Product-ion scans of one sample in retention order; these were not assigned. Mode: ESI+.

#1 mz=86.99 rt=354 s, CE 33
86.87 100
85.97 7

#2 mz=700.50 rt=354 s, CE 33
683.40 100
682.48 16
681.30 24
672.03 2
669.21 2
665.73 5
664.50 6
663.75 5
657.85 3
655.82 2
653.38 3
641.63 3
631.13 2
629.20 2
601.70 2
561.07 2
531.74 1
513.52 4
494.30 2
447.28 1
445.31 2
430.49 8
429.35 56
425.37 1
419.23 2
413.02 3
411.72 2
375.35 4
369.44 2
358.55 3
357.36 41
339.36 4
315.32 2
301.52 2
269.24 3
227.36 2

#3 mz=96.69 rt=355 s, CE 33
96.89 25
95.80 100

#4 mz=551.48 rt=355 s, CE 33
533.58 100
495.53 29
471.52 8
459.55 18
457.58 9
453.66 9
451.48 9
429.45 36
413.40 10
411.37 24
397.53 10
359.51 17
349.36 8
345.36 30
333.25 10
331.43 10
303.34 8
289.40 11
283.28 10
279.33 9
277.39 8
267.34 11
265.37 15
253.27 11
249.10 8
235.19 8
223.24 12
221.26 9
211.18 12
209.25 18
197.27 10
195.27 8
183.32 10
175.15 18
171.14 10
169.09 8

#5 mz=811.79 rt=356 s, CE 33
649.62 2
534.45 20
533.43 84
520.55 24
519.44 100
315.24 5

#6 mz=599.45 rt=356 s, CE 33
581.68 57
581.04 10
567.46 100
549.57 93
531.68 16
509.55 21
475.45 15
461.54 11
429.48 32
427.39 18
411.59 35
373.38 9
361.47 12
345.51 10
343.24 10
337.44 10
331.55 9
315.40 9
291.30 11
289.37 17
283.37 13
277.31 12
275.32 10
265.29 16
263.26 11
261.20 10
251.16 9
249.13 15
237.33 10
223.17 27
221.19 13
211.17 11
209.15 22
197.22 12
191.29 17
183.00 10

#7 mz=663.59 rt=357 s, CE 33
608.41 7
607.40 100
552.52 3
551.50 59
495.44 8
407.49 1
351.26 1

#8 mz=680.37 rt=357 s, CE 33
663.56 80
662.86 13
661.47 10
647.90 3
646.55 2
645.55 2
636.64 2
632.68 2
619.53 2
611.18 2
537.51 2
533.71 2
523.68 2
521.66 2
520.72 2
519.71 5
518.59 5
507.63 7
506.51 34
505.46 100
493.70 2
492.56 21
491.53 79
490.84 8
425.40 5
424.48 15
423.37 80
369.25 10
368.44 8
367.41 18
249.28 5
235.09 4
227.21 7
213.08 6
211.10 5
197.05 3

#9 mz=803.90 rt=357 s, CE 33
785.48 2
745.53 12
621.53 4
614.74 3
526.72 4
525.51 20
524.50 25
523.49 95
522.54 26
521.49 100
520.63 30
519.52 64
506.66 1
339.48 1

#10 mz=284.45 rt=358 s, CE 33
266.34 4
247.45 5
242.25 17
229.28 3
228.36 26
214.17 33
201.27 4
200.28 31
187.05 6
186.17 31
177.07 4
173.26 3
172.11 24
164.35 3
163.15 3
158.14 30
149.01 3
143.93 16
134.98 7
130.09 23
124.94 4
123.17 4
121.03 10
115.94 47
114.04 4
111.01 6
108.96 4
107.05 10
102.87 5
101.90 100
99.92 7
96.95 9
94.94 8
92.88 6
87.93 91
82.91 3

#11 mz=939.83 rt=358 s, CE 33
778.76 6
777.70 12
684.58 31
683.48 100
660.58 28
659.67 97
522.64 2
521.42 7
497.59 8
405.42 4
365.26 1
347.27 3

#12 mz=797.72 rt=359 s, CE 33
779.37 3
520.62 24
519.56 100

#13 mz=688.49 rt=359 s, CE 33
671.94 6
671.06 96
669.72 2
667.78 3
657.55 17
655.71 2
653.69 100
652.76 14
638.65 1
629.58 3
621.24 1
589.75 1
588.08 2
551.61 2
540.64 1
528.81 2
527.49 6
503.53 1
498.92 2
497.62 2
483.59 89
433.06 1
431.22 8
430.22 2
415.31 12
407.57 2
405.50 2
397.42 16
364.28 2
362.29 2
351.07 3
349.33 3
343.24 2
335.56 2
262.23 2
226.98 11

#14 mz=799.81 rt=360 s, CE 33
522.45 1
521.44 19
520.43 100
519.49 56

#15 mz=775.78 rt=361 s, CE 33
520.44 23
519.45 100
498.59 12
497.49 51

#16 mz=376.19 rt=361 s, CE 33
359.17 100
341.50 4

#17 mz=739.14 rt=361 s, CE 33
721.77 5
720.87 11
719.79 59
708.89 2
705.63 3
702.80 1
692.77 2
648.04 1
617.88 1
587.31 1
576.71 10
575.71 43
574.80 18
570.55 1
558.84 7
557.73 44
556.80 13
512.66 2
511.54 18
510.46 8
499.65 1
494.64 1
493.66 12
492.55 4
485.58 4
484.55 22
483.55 100
482.48 72
481.77 5
465.63 2
451.54 3
450.44 6
449.53 5
372.46 1
321.47 4
320.44 5

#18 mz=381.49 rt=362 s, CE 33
363.33 100
321.53 48
250.23 16
243.97 16

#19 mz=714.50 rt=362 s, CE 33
697.55 3
696.47 100
695.26 2
683.90 2
681.91 1
679.74 6
675.87 2
669.74 1
667.61 1
651.81 1
553.60 2
552.49 2
551.82 2
545.64 1
534.51 17
531.13 1
525.09 1
524.03 1
516.93 3
509.48 2
459.54 2
457.41 1
432.43 1
431.18 1
415.53 1

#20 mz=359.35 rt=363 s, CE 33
341.38 100

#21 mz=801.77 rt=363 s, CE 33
522.53 20
521.52 100
519.56 1

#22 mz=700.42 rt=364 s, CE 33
683.38 100
681.21 1
429.19 3
357.29 2

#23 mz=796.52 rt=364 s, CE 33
776.73 1
761.47 2
736.65 2
617.83 35
617.21 3
599.71 10
523.64 3
519.52 100
498.53 1
497.58 2
491.38 1
337.36 3

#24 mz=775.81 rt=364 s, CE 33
520.49 22
519.46 100
498.58 8
497.54 37

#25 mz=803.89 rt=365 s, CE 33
525.51 3
524.51 22
523.52 32
522.51 100
521.53 73
520.54 32
519.57 20

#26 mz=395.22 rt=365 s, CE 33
264.98 21
264.31 5
153.04 100

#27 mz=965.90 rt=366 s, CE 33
804.75 6
803.75 12
779.80 1
687.58 3
686.56 29
685.55 100
684.56 28
683.58 94
682.83 6
681.51 8
524.65 2
523.61 7
522.62 2
521.56 7
405.29 3
347.28 2

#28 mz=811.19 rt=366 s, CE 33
417.38 100

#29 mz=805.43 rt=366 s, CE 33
787.87 5
787.05 2
786.37 9
759.04 1
645.53 2
631.65 1
629.76 4
617.70 2
616.62 2
615.74 6
607.51 2
606.39 2
605.65 2
589.62 4
549.54 14
547.57 4
535.62 3
533.24 2
526.42 11
525.43 67
524.43 65
523.54 59
522.49 35
521.45 100
520.50 93
519.52 38
508.57 2
507.66 2
505.52 4
497.63 2
492.63 2
490.52 2
486.89 2
472.34 2
337.33 2
336.62 1

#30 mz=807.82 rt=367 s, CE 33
789.94 75
789.10 82
778.02 23
770.84 38
761.70 28
760.53 35
759.65 23
758.04 47
734.93 92
707.80 43
689.96 43
671.56 17
646.64 23
638.75 61
628.68 26
621.80 81
618.74 23
605.85 40
562.79 38
552.60 64
551.49 100
550.77 51
543.21 28
541.70 30
534.63 70
528.85 56
523.49 28
521.32 43
497.57 96
494.56 24
455.64 27
396.50 54
367.61 26
311.44 42
285.49 19
264.50 21

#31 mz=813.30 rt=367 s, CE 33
418.38 20
417.39 100

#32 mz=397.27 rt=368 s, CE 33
267.03 2
265.94 41
265.10 19
264.44 5
155.00 6
153.92 47
152.98 100

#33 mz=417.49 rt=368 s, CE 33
400.33 8
399.14 10
385.24 2
371.44 1
357.40 3
349.33 2
343.08 3
306.17 7
305.37 100
304.26 5
242.20 3
174.97 13
157.85 1

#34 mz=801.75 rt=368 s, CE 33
524.60 16
523.59 80
521.63 2
520.53 20
519.59 100
339.46 1

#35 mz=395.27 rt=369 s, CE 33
265.04 24
264.25 9
153.02 100
152.13 6

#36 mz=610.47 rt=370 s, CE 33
593.62 28
592.48 86
591.49 22
575.64 53
574.72 39
573.78 15
415.15 2
371.26 3
356.19 10
355.08 67
337.51 43
336.47 21
335.42 25
331.30 4
318.37 2
317.35 1
315.47 2
314.38 21
313.36 100
311.42 2
298.45 1
286.11 1
285.10 7
281.18 6
269.12 2
267.99 1
267.02 10
263.39 5
262.34 7
261.34 9
245.31 2
244.26 1
243.24 3
221.17 4

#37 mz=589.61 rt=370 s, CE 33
557.58 1
545.45 1
534.54 31
533.58 100
531.41 7
530.48 32
529.43 63
514.52 2
513.52 4
485.58 2
478.55 30
477.51 100
422.48 8
421.33 30
365.28 3
309.29 2
307.33 2
306.31 6
289.23 3
250.25 4

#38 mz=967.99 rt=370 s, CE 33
806.96 3
805.91 8
805.03 4
804.04 3
697.61 1
689.66 4
688.60 27
687.53 58
684.60 29
683.60 100
682.62 38
681.55 43
526.60 2
525.59 4
522.55 2
521.54 8
520.43 2
519.49 1
405.34 3
365.36 1
347.28 2

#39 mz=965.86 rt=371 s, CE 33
804.95 4
803.84 9
688.61 10
687.54 39
685.59 2
683.56 2
682.59 25
681.54 100
604.69 1
526.61 1
525.53 3
520.54 2
519.48 7
405.38 2
347.31 1
342.45 1
341.48 1

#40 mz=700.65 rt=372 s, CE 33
683.52 100
682.68 20
681.45 9
665.81 2
664.99 2
655.81 1
519.67 2
430.47 2
429.38 10
357.42 5

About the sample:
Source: Nicotiana tabacum
Run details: strain: White Burley; method: LC-MS positive ion mode, Thermo LTQ; material: leaf
Dataset: M-CMV infected Nicotiana tabacum
Accession: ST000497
